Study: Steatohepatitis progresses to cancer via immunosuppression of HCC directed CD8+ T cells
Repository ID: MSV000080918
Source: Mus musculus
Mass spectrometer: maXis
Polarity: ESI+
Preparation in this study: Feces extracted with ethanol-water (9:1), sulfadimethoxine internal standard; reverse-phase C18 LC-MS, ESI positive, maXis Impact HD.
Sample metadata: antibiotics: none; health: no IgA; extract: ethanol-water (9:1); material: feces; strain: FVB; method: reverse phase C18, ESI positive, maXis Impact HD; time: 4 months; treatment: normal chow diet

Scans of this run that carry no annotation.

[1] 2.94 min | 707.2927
m=176.793;h=193 m=244.118;h=180 m=284.085;h=156 m=297.082;h=217 m=299.084;h=205 m=310.105;h=169 m=338.207;h=209 m=346.127;h=229 m=463.189;h=558 m=464.195;h=397 m=483.163;h=156 m=488.113;h=160 m=517.235;h=201 m=535.249;h=189 m=580.223;h=277 m=581.227;h=165 m=618.234;h=160 m=704.344;h=221 m=705.206;h=393 m=705.285;h=245 m=705.340;h=261 m=707.293;h=999

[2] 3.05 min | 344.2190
m=86.098;h=221 m=116.069;h=235 m=118.070;h=168 m=137.060;h=341 m=150.061;h=187 m=154.159;h=245 m=161.133;h=168 m=165.055;h=274 m=165.131;h=298 m=171.090;h=183 m=175.117;h=192 m=184.085;h=187 m=185.071;h=216 m=205.131;h=274 m=209.089;h=197 m=229.173;h=183 m=251.159;h=183 m=261.110;h=230 m=326.204;h=259 m=336.694;h=197 m=342.179;h=389 m=344.219;h=999

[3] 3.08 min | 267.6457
m=95.085;h=395 m=116.057;h=384 m=117.073;h=384 m=123.081;h=395 m=137.097;h=626 m=140.069;h=351 m=147.075;h=615 m=156.076;h=999 m=157.079;h=637 m=173.066;h=406 m=214.042;h=406 m=217.074;h=527 m=220.184;h=461 m=221.127;h=351 m=228.110;h=373 m=231.097;h=615 m=234.169;h=428 m=237.116;h=659 m=257.154;h=483 m=258.089;h=373 m=266.049;h=736 m=266.105;h=461

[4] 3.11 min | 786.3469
m=136.075;h=409 m=146.057;h=98 m=156.076;h=89 m=187.086;h=89 m=188.072;h=318 m=191.082;h=104 m=205.096;h=303 m=245.129;h=102 m=265.122;h=89 m=273.124;h=440 m=290.152;h=126 m=291.147;h=115 m=301.118;h=169 m=306.147;h=249 m=318.100;h=91 m=374.167;h=104 m=582.250;h=199 m=583.244;h=104 m=588.240;h=217 m=784.218;h=113 m=784.253;h=95 m=786.348;h=999

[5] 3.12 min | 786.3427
m=136.073;h=235 m=146.065;h=368 m=153.093;h=165 m=188.070;h=488 m=191.084;h=136 m=196.101;h=143 m=205.099;h=228 m=235.099;h=136 m=273.124;h=317 m=301.118;h=238 m=306.149;h=301 m=380.110;h=143 m=382.167;h=187 m=420.196;h=152 m=421.166;h=171 m=453.220;h=174 m=454.209;h=140 m=458.123;h=136 m=582.264;h=178 m=768.332;h=143 m=784.380;h=155 m=786.348;h=999

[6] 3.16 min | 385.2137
m=107.048;h=205 m=124.078;h=252 m=156.041;h=233 m=170.065;h=201 m=175.117;h=392 m=180.105;h=649 m=181.089;h=243 m=187.147;h=275 m=207.112;h=215 m=211.095;h=219 m=220.132;h=752 m=237.105;h=322 m=237.164;h=453 m=303.169;h=990 m=304.181;h=205 m=342.201;h=201 m=358.185;h=229 m=365.194;h=219 m=366.169;h=429 m=367.199;h=388 m=383.118;h=280 m=383.204;h=999

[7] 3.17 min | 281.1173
m=95.084;h=79 m=107.049;h=104 m=129.052;h=75 m=148.085;h=86 m=149.104;h=91 m=161.061;h=267 m=187.074;h=249 m=188.036;h=82 m=190.068;h=100 m=196.081;h=79 m=198.037;h=109 m=205.114;h=116 m=217.124;h=72 m=226.110;h=72 m=229.098;h=72 m=244.131;h=75 m=263.250;h=72 m=265.113;h=84 m=267.113;h=113 m=268.054;h=72 m=269.207;h=77 m=281.121;h=999

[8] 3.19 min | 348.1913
m=80.094;h=221 m=84.079;h=202 m=114.067;h=207 m=132.079;h=202 m=147.089;h=187 m=175.113;h=331 m=188.064;h=216 m=227.112;h=187 m=229.100;h=235 m=260.163;h=207 m=267.177;h=245 m=268.183;h=528 m=281.136;h=168 m=282.185;h=173 m=286.191;h=639 m=287.167;h=226 m=302.168;h=173 m=330.126;h=187 m=331.136;h=207 m=332.153;h=197 m=346.218;h=207 m=348.188;h=999

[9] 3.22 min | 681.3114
m=120.080;h=133 m=205.050;h=155 m=245.130;h=131 m=285.121;h=168 m=287.129;h=163 m=305.154;h=138 m=306.153;h=158 m=327.134;h=493 m=381.144;h=165 m=418.180;h=153 m=496.241;h=728 m=522.222;h=185 m=540.231;h=999 m=541.236;h=141 m=561.173;h=197 m=591.282;h=382 m=635.287;h=422 m=636.278;h=249 m=641.273;h=136 m=678.304;h=133 m=678.364;h=215 m=679.369;h=180

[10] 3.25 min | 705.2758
m=84.019;h=193 m=134.059;h=210 m=148.071;h=168 m=188.074;h=176 m=425.187;h=206 m=438.178;h=227 m=443.156;h=323 m=454.134;h=185 m=461.167;h=760 m=462.172;h=378 m=499.137;h=180 m=554.066;h=222 m=560.211;h=395 m=576.955;h=176 m=578.209;h=709 m=579.216;h=176 m=588.293;h=176 m=672.273;h=185 m=688.252;h=189 m=702.773;h=180 m=703.339;h=252 m=705.278;h=999

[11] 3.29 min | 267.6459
m=109.082;h=625 m=110.070;h=640 m=124.081;h=562 m=133.100;h=593 m=138.056;h=531 m=147.082;h=531 m=156.072;h=828 m=163.096;h=546 m=178.083;h=515 m=179.118;h=562 m=180.103;h=515 m=182.099;h=500 m=186.104;h=500 m=203.112;h=515 m=209.131;h=999 m=217.057;h=656 m=223.103;h=500 m=243.074;h=546 m=248.131;h=718 m=248.893;h=515 m=253.286;h=531 m=259.123;h=500

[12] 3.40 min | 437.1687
m=116.072;h=102 m=145.105;h=73 m=147.044;h=69 m=150.057;h=80 m=153.079;h=103 m=252.087;h=73 m=276.079;h=67 m=306.060;h=93 m=316.052;h=93 m=349.074;h=97 m=350.133;h=70 m=366.098;h=107 m=377.165;h=105 m=378.099;h=771 m=379.104;h=213 m=380.099;h=105 m=404.312;h=77 m=420.142;h=320 m=435.166;h=111 m=435.200;h=128 m=435.238;h=228 m=437.175;h=999

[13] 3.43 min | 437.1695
m=120.077;h=120 m=128.069;h=159 m=158.070;h=117 m=181.050;h=171 m=186.044;h=114 m=221.079;h=120 m=262.058;h=159 m=266.081;h=120 m=269.196;h=137 m=318.139;h=137 m=349.075;h=171 m=378.100;h=498 m=379.106;h=230 m=385.239;h=117 m=394.164;h=117 m=417.149;h=140 m=420.150;h=535 m=434.255;h=120 m=435.181;h=307 m=435.238;h=262 m=435.301;h=128 m=437.174;h=999

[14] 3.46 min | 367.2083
m=132.100;h=118 m=133.065;h=195 m=133.100;h=161 m=137.090;h=174 m=144.083;h=121 m=155.087;h=121 m=174.142;h=115 m=210.866;h=134 m=220.100;h=115 m=241.119;h=198 m=241.155;h=123 m=281.120;h=145 m=303.198;h=129 m=304.185;h=139 m=331.196;h=195 m=332.188;h=185 m=333.192;h=126 m=348.222;h=118 m=365.114;h=115 m=365.146;h=129 m=365.190;h=198 m=367.207;h=999

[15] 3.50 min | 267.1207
m=83.043;h=64 m=109.097;h=69 m=112.089;h=74 m=144.052;h=67 m=147.064;h=62 m=161.133;h=71 m=172.117;h=69 m=174.145;h=106 m=204.137;h=69 m=207.124;h=74 m=212.137;h=110 m=230.095;h=106 m=231.198;h=64 m=233.149;h=64 m=233.978;h=60 m=245.043;h=60 m=249.107;h=74 m=249.147;h=101 m=252.088;h=81 m=259.099;h=60 m=263.145;h=78 m=267.120;h=999

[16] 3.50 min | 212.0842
m=80.061;h=75 m=107.048;h=60 m=109.100;h=65 m=116.037;h=80 m=116.071;h=67 m=134.033;h=65 m=137.070;h=54 m=143.998;h=69 m=146.059;h=69 m=149.060;h=112 m=163.039;h=60 m=165.151;h=170 m=167.020;h=58 m=174.122;h=60 m=179.098;h=75 m=183.070;h=54 m=187.006;h=205 m=188.105;h=58 m=188.135;h=75 m=189.036;h=62 m=209.075;h=69 m=212.083;h=999

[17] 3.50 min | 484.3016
m=110.072;h=53 m=139.052;h=27 m=142.084;h=31 m=147.118;h=32 m=156.076;h=116 m=177.070;h=27 m=211.132;h=45 m=290.127;h=32 m=300.158;h=27 m=301.104;h=29 m=350.117;h=33 m=359.167;h=32 m=385.194;h=34 m=420.285;h=39 m=424.265;h=34 m=438.290;h=37 m=439.310;h=41 m=440.304;h=28 m=464.314;h=46 m=470.160;h=36 m=482.285;h=163 m=484.301;h=999

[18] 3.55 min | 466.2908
m=105.071;h=58 m=110.069;h=99 m=128.069;h=58 m=147.039;h=69 m=148.078;h=56 m=150.061;h=126 m=156.076;h=325 m=161.094;h=59 m=189.102;h=59 m=207.100;h=73 m=207.134;h=54 m=212.128;h=67 m=263.082;h=63 m=275.128;h=66 m=309.087;h=57 m=343.157;h=63 m=344.177;h=119 m=448.263;h=75 m=463.258;h=72 m=463.305;h=92 m=464.267;h=119 m=466.294;h=999

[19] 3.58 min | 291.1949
m=81.034;h=136 m=95.084;h=185 m=98.064;h=218 m=107.087;h=136 m=137.061;h=140 m=148.051;h=132 m=149.102;h=201 m=151.107;h=193 m=170.063;h=127 m=172.108;h=140 m=175.119;h=136 m=209.088;h=132 m=209.144;h=144 m=212.061;h=152 m=224.053;h=177 m=243.092;h=148 m=245.088;h=132 m=245.189;h=144 m=248.049;h=140 m=275.187;h=156 m=277.192;h=136 m=291.198;h=999

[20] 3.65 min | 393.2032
m=116.069;h=296 m=132.084;h=712 m=212.126;h=203 m=213.117;h=331 m=233.190;h=225 m=235.066;h=283 m=259.082;h=230 m=271.170;h=256 m=273.149;h=230 m=277.096;h=252 m=291.121;h=411 m=317.211;h=190 m=333.241;h=305 m=341.179;h=248 m=345.161;h=230 m=355.111;h=336 m=375.188;h=217 m=375.276;h=318 m=377.241;h=190 m=387.197;h=234 m=391.120;h=217 m=391.203;h=999

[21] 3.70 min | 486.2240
m=119.082;h=61 m=120.079;h=67 m=124.038;h=47 m=138.094;h=122 m=151.072;h=49 m=156.076;h=127 m=168.069;h=78 m=182.081;h=60 m=289.121;h=88 m=336.135;h=62 m=345.146;h=255 m=346.155;h=73 m=349.137;h=538 m=350.132;h=89 m=408.196;h=53 m=438.298;h=54 m=468.208;h=49 m=468.270;h=60 m=483.302;h=67 m=484.216;h=75 m=484.301;h=999 m=486.218;h=187

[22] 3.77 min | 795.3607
m=147.046;h=146 m=187.042;h=169 m=219.152;h=156 m=237.158;h=169 m=267.072;h=234 m=295.062;h=999 m=327.112;h=172 m=335.664;h=160 m=381.182;h=247 m=383.163;h=218 m=394.129;h=355 m=395.142;h=166 m=411.152;h=648 m=433.176;h=739 m=434.177;h=176 m=498.261;h=156 m=531.220;h=241 m=559.206;h=527 m=560.213;h=299 m=624.221;h=146 m=676.307;h=166 m=701.058;h=146

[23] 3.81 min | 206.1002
m=91.060;h=115 m=107.083;h=74 m=109.077;h=77 m=110.071;h=77 m=117.033;h=102 m=119.048;h=137 m=127.045;h=91 m=129.047;h=82 m=131.065;h=74 m=134.037;h=123 m=145.009;h=71 m=145.029;h=200 m=147.043;h=664 m=147.077;h=82 m=148.042;h=110 m=149.062;h=167 m=150.063;h=88 m=163.036;h=173 m=177.056;h=587 m=185.101;h=85 m=198.100;h=82 m=206.099;h=999

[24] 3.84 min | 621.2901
m=164.072;h=130 m=166.085;h=110 m=287.139;h=120 m=297.121;h=154 m=311.140;h=401 m=312.139;h=178 m=313.149;h=273 m=314.157;h=113 m=337.114;h=290 m=339.130;h=230 m=436.221;h=212 m=437.234;h=117 m=452.222;h=281 m=453.222;h=139 m=462.201;h=122 m=479.201;h=154 m=575.290;h=115 m=577.303;h=423 m=578.308;h=161 m=603.279;h=493 m=604.293;h=139 m=621.295;h=999

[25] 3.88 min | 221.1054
m=86.097;h=46 m=115.088;h=62 m=118.034;h=64 m=135.043;h=99 m=141.958;h=53 m=145.029;h=356 m=146.033;h=49 m=146.049;h=71 m=149.069;h=80 m=151.071;h=66 m=163.040;h=75 m=172.124;h=84 m=177.055;h=999 m=178.007;h=84 m=178.059;h=77 m=186.099;h=51 m=191.076;h=62 m=198.099;h=57 m=201.109;h=57 m=203.183;h=73 m=210.086;h=53 m=221.104;h=575

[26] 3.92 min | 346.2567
m=152.035;h=607 m=155.100;h=440 m=161.134;h=631 m=173.121;h=440 m=174.006;h=416 m=177.057;h=583 m=185.130;h=761 m=202.092;h=404 m=211.146;h=404 m=224.130;h=999 m=227.114;h=428 m=232.146;h=535 m=245.115;h=571 m=273.148;h=678 m=302.104;h=476 m=303.143;h=607 m=309.193;h=523 m=311.224;h=678 m=319.186;h=428 m=328.178;h=523 m=329.104;h=631 m=330.183;h=512

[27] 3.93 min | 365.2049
m=117.075;h=106 m=148.079;h=128 m=150.056;h=374 m=157.099;h=102 m=166.088;h=333 m=175.106;h=93 m=217.125;h=156 m=238.108;h=999 m=239.117;h=248 m=245.121;h=229 m=273.113;h=238 m=291.125;h=104 m=291.167;h=203 m=292.133;h=91 m=301.154;h=266 m=303.213;h=102 m=319.164;h=498 m=331.185;h=213 m=345.189;h=95 m=347.149;h=327 m=363.171;h=128 m=363.207;h=199

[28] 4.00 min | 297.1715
m=83.080;h=170 m=115.044;h=198 m=124.075;h=763 m=125.084;h=339 m=126.090;h=594 m=127.093;h=174 m=136.079;h=448 m=145.101;h=193 m=164.072;h=207 m=197.108;h=278 m=210.114;h=462 m=211.125;h=504 m=223.131;h=283 m=225.146;h=174 m=237.137;h=198 m=269.128;h=457 m=271.143;h=514 m=281.131;h=198 m=285.063;h=217 m=285.155;h=509 m=295.195;h=198 m=297.172;h=999

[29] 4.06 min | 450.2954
m=84.082;h=70 m=110.071;h=43 m=127.034;h=41 m=135.080;h=38 m=144.105;h=44 m=149.134;h=47 m=156.078;h=116 m=161.100;h=43 m=162.056;h=46 m=173.134;h=53 m=193.120;h=42 m=230.156;h=38 m=239.106;h=49 m=275.199;h=53 m=393.720;h=41 m=404.284;h=59 m=405.298;h=72 m=431.130;h=41 m=431.202;h=106 m=448.210;h=68 m=448.277;h=205 m=450.295;h=999

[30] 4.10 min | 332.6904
m=105.069;h=162 m=121.103;h=166 m=130.117;h=183 m=137.042;h=208 m=151.064;h=204 m=159.118;h=187 m=166.091;h=204 m=197.131;h=259 m=212.087;h=170 m=213.162;h=221 m=214.084;h=183 m=217.061;h=196 m=245.152;h=196 m=274.215;h=170 m=299.167;h=268 m=302.164;h=655 m=303.158;h=451 m=311.690;h=183 m=313.184;h=230 m=323.678;h=268 m=326.168;h=204 m=332.686;h=999

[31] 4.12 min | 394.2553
m=86.096;h=647 m=110.075;h=295 m=118.123;h=827 m=128.102;h=336 m=145.101;h=393 m=174.102;h=303 m=191.072;h=295 m=209.085;h=467 m=249.111;h=401 m=267.105;h=311 m=277.151;h=426 m=294.293;h=303 m=337.210;h=328 m=339.168;h=319 m=371.168;h=295 m=376.253;h=311 m=384.246;h=450 m=385.251;h=352 m=385.705;h=393 m=385.761;h=311 m=392.180;h=761 m=394.258;h=999

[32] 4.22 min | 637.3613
m=269.132;h=129 m=299.135;h=175 m=343.167;h=238 m=344.172;h=276 m=346.190;h=192 m=348.205;h=184 m=358.150;h=145 m=387.187;h=211 m=406.204;h=118 m=464.225;h=337 m=465.227;h=307 m=466.237;h=660 m=467.242;h=468 m=468.243;h=495 m=510.256;h=199 m=589.299;h=695 m=590.299;h=386 m=591.315;h=999 m=592.320;h=211 m=593.336;h=227 m=635.333;h=259 m=637.357;h=421

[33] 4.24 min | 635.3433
m=299.137;h=121 m=301.148;h=91 m=344.170;h=191 m=348.209;h=110 m=357.139;h=212 m=358.153;h=134 m=359.160;h=87 m=387.192;h=999 m=388.196;h=263 m=464.221;h=347 m=465.229;h=349 m=466.231;h=327 m=467.241;h=244 m=468.244;h=283 m=510.259;h=187 m=511.268;h=209 m=589.301;h=635 m=590.305;h=200 m=591.320;h=434 m=592.318;h=106 m=593.335;h=99 m=635.342;h=829

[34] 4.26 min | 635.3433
m=288.133;h=74 m=299.132;h=150 m=339.145;h=75 m=344.170;h=95 m=357.145;h=85 m=358.150;h=300 m=387.192;h=999 m=388.200;h=475 m=392.190;h=91 m=464.211;h=229 m=465.226;h=335 m=466.230;h=212 m=467.240;h=188 m=468.248;h=134 m=510.261;h=238 m=511.265;h=370 m=589.301;h=340 m=590.313;h=164 m=591.319;h=186 m=593.336;h=96 m=632.334;h=95 m=635.343;h=455

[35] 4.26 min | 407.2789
m=96.043;h=432 m=121.063;h=326 m=131.086;h=439 m=173.098;h=453 m=191.106;h=453 m=299.209;h=432 m=325.253;h=446 m=335.234;h=333 m=351.232;h=538 m=353.246;h=843 m=369.241;h=581 m=371.252;h=999 m=372.265;h=390 m=383.714;h=383 m=387.252;h=843 m=388.231;h=397 m=389.237;h=347 m=389.273;h=829 m=390.269;h=694 m=404.170;h=361 m=405.218;h=829 m=405.272;h=878

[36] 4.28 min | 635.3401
m=271.061;h=101 m=299.139;h=120 m=346.186;h=124 m=357.145;h=205 m=358.157;h=225 m=359.157;h=102 m=387.191;h=999 m=388.188;h=94 m=406.206;h=90 m=464.220;h=260 m=465.221;h=218 m=466.237;h=296 m=467.243;h=116 m=510.259;h=262 m=511.265;h=249 m=589.301;h=475 m=590.306;h=96 m=591.315;h=133 m=593.339;h=91 m=632.270;h=112 m=632.381;h=99 m=635.344;h=993

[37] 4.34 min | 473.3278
m=131.085;h=485 m=133.055;h=366 m=144.098;h=401 m=159.112;h=352 m=161.135;h=352 m=163.150;h=457 m=173.132;h=366 m=199.150;h=359 m=287.139;h=394 m=345.146;h=640 m=347.158;h=352 m=423.291;h=359 m=437.271;h=436 m=437.296;h=570 m=453.296;h=577 m=454.187;h=352 m=455.316;h=802 m=456.282;h=577 m=457.330;h=492 m=470.241;h=387 m=470.324;h=654 m=471.310;h=999

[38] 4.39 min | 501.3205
m=116.068;h=687 m=119.086;h=633 m=145.102;h=999 m=156.080;h=490 m=159.117;h=678 m=177.131;h=589 m=183.128;h=437 m=195.127;h=598 m=229.153;h=473 m=231.174;h=518 m=266.056;h=446 m=291.197;h=490 m=296.165;h=473 m=448.337;h=616 m=466.338;h=624 m=467.257;h=446 m=482.179;h=464 m=498.266;h=589 m=499.266;h=749 m=499.302;h=722 m=499.324;h=740 m=501.318;h=990

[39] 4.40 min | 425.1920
m=133.103;h=166 m=147.044;h=897 m=156.052;h=144 m=177.054;h=999 m=185.095;h=189 m=186.108;h=151 m=187.153;h=288 m=201.056;h=159 m=244.161;h=163 m=297.118;h=148 m=309.155;h=174 m=323.098;h=231 m=369.236;h=242 m=382.211;h=163 m=405.265;h=151 m=406.162;h=193 m=407.206;h=140 m=422.682;h=201 m=423.129;h=163 m=423.231;h=329 m=423.274;h=371 m=423.329;h=197

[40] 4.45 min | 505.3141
m=117.071;h=333 m=123.115;h=304 m=145.101;h=304 m=147.113;h=372 m=159.118;h=473 m=169.098;h=294 m=171.115;h=285 m=173.135;h=304 m=191.143;h=396 m=195.119;h=391 m=251.179;h=391 m=259.162;h=294 m=423.291;h=294 m=449.282;h=304 m=485.287;h=589 m=487.313;h=739 m=489.314;h=362 m=502.292;h=309 m=503.275;h=647 m=503.305;h=661 m=503.342;h=801 m=505.311;h=999

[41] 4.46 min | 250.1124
m=110.067;h=112 m=147.120;h=143 m=152.075;h=112 m=156.075;h=100 m=161.029;h=96 m=182.021;h=112 m=182.049;h=960 m=183.055;h=93 m=194.052;h=93 m=201.151;h=112 m=202.063;h=108 m=205.078;h=120 m=207.142;h=108 m=218.102;h=100 m=218.160;h=123 m=219.083;h=154 m=223.082;h=154 m=228.006;h=85 m=228.121;h=162 m=231.108;h=174 m=233.162;h=108 m=250.114;h=999

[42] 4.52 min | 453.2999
m=121.069;h=450 m=144.101;h=999 m=145.104;h=639 m=156.084;h=405 m=159.118;h=909 m=161.131;h=765 m=171.116;h=441 m=173.130;h=639 m=187.149;h=513 m=205.123;h=468 m=215.144;h=522 m=229.161;h=369 m=253.198;h=459 m=286.059;h=378 m=397.306;h=414 m=406.309;h=729 m=423.223;h=414 m=433.268;h=630 m=436.295;h=432 m=451.172;h=405 m=451.272;h=495 m=451.300;h=396

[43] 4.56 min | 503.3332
m=149.134;h=470 m=157.102;h=557 m=159.115;h=833 m=173.134;h=557 m=175.148;h=999 m=185.131;h=775 m=189.168;h=536 m=197.130;h=514 m=201.164;h=478 m=219.142;h=543 m=293.215;h=507 m=411.286;h=579 m=439.311;h=492 m=447.289;h=637 m=449.294;h=572 m=464.277;h=782 m=483.302;h=840 m=485.291;h=731 m=485.323;h=760 m=501.241;h=630 m=501.281;h=796 m=501.323;h=840

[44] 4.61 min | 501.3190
m=121.099;h=500 m=123.079;h=336 m=145.102;h=371 m=159.115;h=321 m=161.131;h=361 m=187.149;h=292 m=191.103;h=361 m=191.148;h=376 m=201.163;h=460 m=203.144;h=311 m=205.159;h=297 m=221.152;h=341 m=245.107;h=317 m=327.195;h=307 m=421.313;h=470 m=449.318;h=307 m=483.317;h=742 m=484.319;h=465 m=499.243;h=554 m=499.303;h=391 m=499.340;h=366 m=501.316;h=999

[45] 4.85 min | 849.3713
m=147.047;h=231 m=177.054;h=322 m=235.147;h=340 m=261.124;h=137 m=291.136;h=229 m=293.133;h=94 m=307.094;h=105 m=308.070;h=132 m=323.090;h=96 m=325.103;h=514 m=327.115;h=100 m=351.086;h=291 m=359.178;h=85 m=439.187;h=180 m=674.327;h=87 m=675.976;h=172 m=703.344;h=137 m=807.995;h=916 m=809.002;h=148 m=810.013;h=124 m=847.503;h=133 m=849.375;h=999

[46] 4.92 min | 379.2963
m=81.070;h=81 m=91.060;h=73 m=109.104;h=62 m=157.084;h=100 m=175.074;h=72 m=253.193;h=94 m=255.208;h=84 m=273.109;h=69 m=273.144;h=61 m=288.128;h=70 m=330.244;h=64 m=344.260;h=134 m=351.175;h=62 m=359.190;h=110 m=359.281;h=73 m=361.286;h=105 m=362.278;h=73 m=363.271;h=94 m=370.706;h=78 m=371.239;h=75 m=377.281;h=148 m=379.298;h=999

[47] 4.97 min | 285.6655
m=81.072;h=96 m=159.109;h=130 m=171.082;h=107 m=171.120;h=134 m=197.107;h=105 m=206.115;h=268 m=215.122;h=326 m=216.128;h=100 m=224.124;h=999 m=226.119;h=138 m=233.131;h=856 m=242.133;h=271 m=245.143;h=127 m=251.095;h=121 m=251.142;h=536 m=260.146;h=968 m=261.145;h=129 m=263.118;h=110 m=263.145;h=125 m=272.155;h=834 m=274.152;h=136 m=283.159;h=243

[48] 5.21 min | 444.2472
m=122.060;h=169 m=133.061;h=97 m=137.059;h=109 m=138.089;h=369 m=151.059;h=83 m=175.147;h=80 m=185.131;h=93 m=207.146;h=91 m=220.172;h=83 m=251.179;h=435 m=269.183;h=105 m=279.165;h=120 m=331.225;h=83 m=400.247;h=87 m=424.306;h=81 m=425.307;h=101 m=426.245;h=101 m=441.316;h=118 m=442.229;h=155 m=442.292;h=239 m=442.358;h=105 m=444.248;h=999

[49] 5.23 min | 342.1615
m=93.068;h=236 m=121.099;h=134 m=123.118;h=185 m=131.088;h=167 m=145.063;h=999 m=157.099;h=222 m=175.147;h=222 m=177.035;h=160 m=179.046;h=316 m=179.070;h=131 m=232.144;h=167 m=267.076;h=153 m=269.130;h=149 m=282.127;h=174 m=283.171;h=247 m=287.145;h=145 m=288.355;h=160 m=317.671;h=182 m=317.907;h=138 m=323.256;h=261 m=329.174;h=174 m=329.680;h=134

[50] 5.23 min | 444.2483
m=109.105;h=327 m=110.072;h=202 m=121.065;h=242 m=133.102;h=237 m=138.090;h=408 m=145.101;h=188 m=148.059;h=260 m=153.090;h=202 m=164.105;h=166 m=180.048;h=179 m=207.150;h=175 m=219.149;h=179 m=251.169;h=260 m=279.175;h=229 m=355.263;h=179 m=407.293;h=197 m=409.234;h=188 m=441.312;h=197 m=442.264;h=264 m=442.318;h=220 m=442.363;h=202 m=444.252;h=999

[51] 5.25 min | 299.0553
m=84.050;h=82 m=84.080;h=79 m=121.104;h=82 m=145.069;h=74 m=146.063;h=84 m=168.065;h=84 m=173.138;h=72 m=185.062;h=84 m=241.051;h=120 m=242.052;h=96 m=251.113;h=82 m=251.145;h=67 m=258.132;h=65 m=260.047;h=70 m=262.329;h=70 m=263.115;h=86 m=269.046;h=180 m=269.119;h=79 m=289.132;h=67 m=291.700;h=67 m=297.145;h=199 m=299.054;h=999

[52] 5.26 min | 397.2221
m=155.036;h=80 m=175.075;h=115 m=179.036;h=246 m=179.071;h=138 m=203.069;h=100 m=221.083;h=900 m=234.961;h=92 m=237.073;h=133 m=239.091;h=999 m=240.095;h=113 m=255.132;h=105 m=277.143;h=115 m=293.144;h=122 m=294.142;h=122 m=295.156;h=108 m=313.166;h=726 m=314.167;h=92 m=361.205;h=110 m=379.220;h=197 m=379.299;h=219 m=380.298;h=112 m=395.240;h=115

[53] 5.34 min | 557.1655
m=121.103;h=81 m=122.097;h=90 m=145.024;h=305 m=161.087;h=67 m=169.050;h=205 m=177.056;h=999 m=178.057;h=194 m=240.131;h=86 m=253.198;h=62 m=285.076;h=101 m=294.122;h=62 m=319.146;h=86 m=345.090;h=185 m=400.056;h=69 m=505.292;h=64 m=507.299;h=78 m=541.305;h=78 m=543.314;h=88 m=554.328;h=127 m=555.235;h=71 m=555.339;h=113 m=557.166;h=291

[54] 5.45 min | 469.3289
m=147.119;h=497 m=149.131;h=557 m=161.137;h=590 m=163.149;h=633 m=169.099;h=753 m=171.119;h=633 m=173.135;h=742 m=175.153;h=453 m=177.165;h=655 m=187.149;h=753 m=189.165;h=459 m=191.179;h=453 m=199.155;h=470 m=201.165;h=437 m=205.163;h=590 m=245.152;h=491 m=277.191;h=453 m=449.217;h=426 m=451.319;h=999 m=455.312;h=508 m=466.309;h=519 m=469.326;h=840

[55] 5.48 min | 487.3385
m=133.100;h=232 m=145.100;h=251 m=147.118;h=244 m=159.117;h=244 m=161.134;h=229 m=173.131;h=210 m=175.150;h=213 m=185.136;h=175 m=187.148;h=312 m=189.161;h=174 m=205.157;h=225 m=213.164;h=200 m=231.140;h=180 m=233.153;h=230 m=423.328;h=239 m=425.305;h=233 m=441.298;h=225 m=451.284;h=241 m=469.327;h=341 m=470.301;h=178 m=471.336;h=193 m=487.337;h=999

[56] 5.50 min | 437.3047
m=79.057;h=114 m=84.080;h=122 m=123.118;h=117 m=135.116;h=114 m=145.104;h=192 m=159.115;h=258 m=160.124;h=151 m=161.127;h=131 m=163.152;h=207 m=175.150;h=158 m=181.166;h=124 m=187.150;h=185 m=201.158;h=124 m=203.144;h=151 m=228.198;h=117 m=231.173;h=139 m=249.187;h=168 m=391.296;h=185 m=421.309;h=175 m=422.239;h=131 m=435.267;h=202 m=437.304;h=999

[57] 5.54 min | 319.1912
m=147.113;h=558 m=156.075;h=529 m=176.066;h=543 m=183.116;h=808 m=198.095;h=573 m=201.164;h=543 m=203.115;h=867 m=209.115;h=691 m=214.097;h=676 m=217.143;h=852 m=242.145;h=691 m=251.132;h=543 m=256.146;h=852 m=283.151;h=514 m=294.189;h=529 m=301.180;h=999 m=301.225;h=691 m=305.182;h=500 m=306.169;h=735 m=315.181;h=838 m=317.213;h=896 m=317.662;h=838

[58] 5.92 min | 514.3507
m=195.113;h=17 m=231.136;h=18 m=276.730;h=21 m=384.298;h=18 m=386.316;h=19 m=451.310;h=23 m=466.334;h=17 m=467.262;h=17 m=471.325;h=21 m=471.353;h=32 m=484.349;h=64 m=485.341;h=18 m=493.320;h=18 m=497.347;h=24 m=499.309;h=17 m=511.303;h=22 m=511.343;h=23 m=512.257;h=18 m=512.338;h=245 m=512.391;h=20 m=512.789;h=30 m=514.352;h=999

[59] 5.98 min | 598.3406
m=146.061;h=119 m=162.055;h=565 m=163.059;h=100 m=180.100;h=54 m=185.133;h=52 m=190.049;h=137 m=208.060;h=999 m=209.065;h=121 m=303.173;h=85 m=355.261;h=108 m=447.234;h=59 m=483.275;h=63 m=503.310;h=58 m=565.302;h=76 m=575.290;h=145 m=576.307;h=104 m=580.255;h=64 m=580.319;h=64 m=580.829;h=67 m=595.290;h=96 m=596.356;h=52 m=598.348;h=111

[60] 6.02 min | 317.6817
m=119.083;h=224 m=134.018;h=170 m=137.065;h=299 m=189.083;h=178 m=190.142;h=207 m=224.108;h=249 m=232.135;h=340 m=247.128;h=232 m=254.080;h=187 m=256.134;h=199 m=265.142;h=191 m=273.090;h=211 m=274.151;h=435 m=282.249;h=191 m=295.171;h=278 m=295.685;h=203 m=303.672;h=294 m=304.169;h=357 m=306.172;h=999 m=306.674;h=440 m=307.176;h=282 m=315.182;h=199

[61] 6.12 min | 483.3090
m=119.087;h=203 m=147.116;h=250 m=161.099;h=186 m=171.119;h=195 m=187.145;h=159 m=203.142;h=359 m=217.157;h=345 m=219.173;h=150 m=231.133;h=192 m=235.140;h=178 m=355.229;h=159 m=421.314;h=178 m=423.289;h=147 m=437.305;h=392 m=451.320;h=295 m=465.304;h=189 m=466.295;h=337 m=475.289;h=164 m=480.261;h=264 m=481.285;h=376 m=481.333;h=167 m=483.309;h=999

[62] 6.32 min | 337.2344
m=110.074;h=99 m=135.108;h=91 m=153.156;h=74 m=159.026;h=81 m=161.129;h=81 m=192.121;h=76 m=193.085;h=86 m=210.109;h=84 m=219.145;h=89 m=220.880;h=86 m=225.147;h=74 m=226.145;h=76 m=247.139;h=99 m=252.147;h=89 m=255.104;h=89 m=256.146;h=84 m=314.696;h=101 m=319.221;h=107 m=320.198;h=94 m=335.178;h=160 m=335.223;h=390 m=337.238;h=999

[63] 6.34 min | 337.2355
m=121.103;h=196 m=175.151;h=205 m=203.130;h=163 m=238.746;h=143 m=246.841;h=143 m=265.150;h=186 m=282.162;h=153 m=283.723;h=163 m=291.258;h=153 m=298.177;h=158 m=298.263;h=205 m=299.135;h=158 m=307.179;h=315 m=307.307;h=186 m=307.763;h=201 m=308.210;h=143 m=314.679;h=191 m=325.153;h=153 m=335.183;h=617 m=335.218;h=999 m=335.300;h=172 m=337.234;h=712
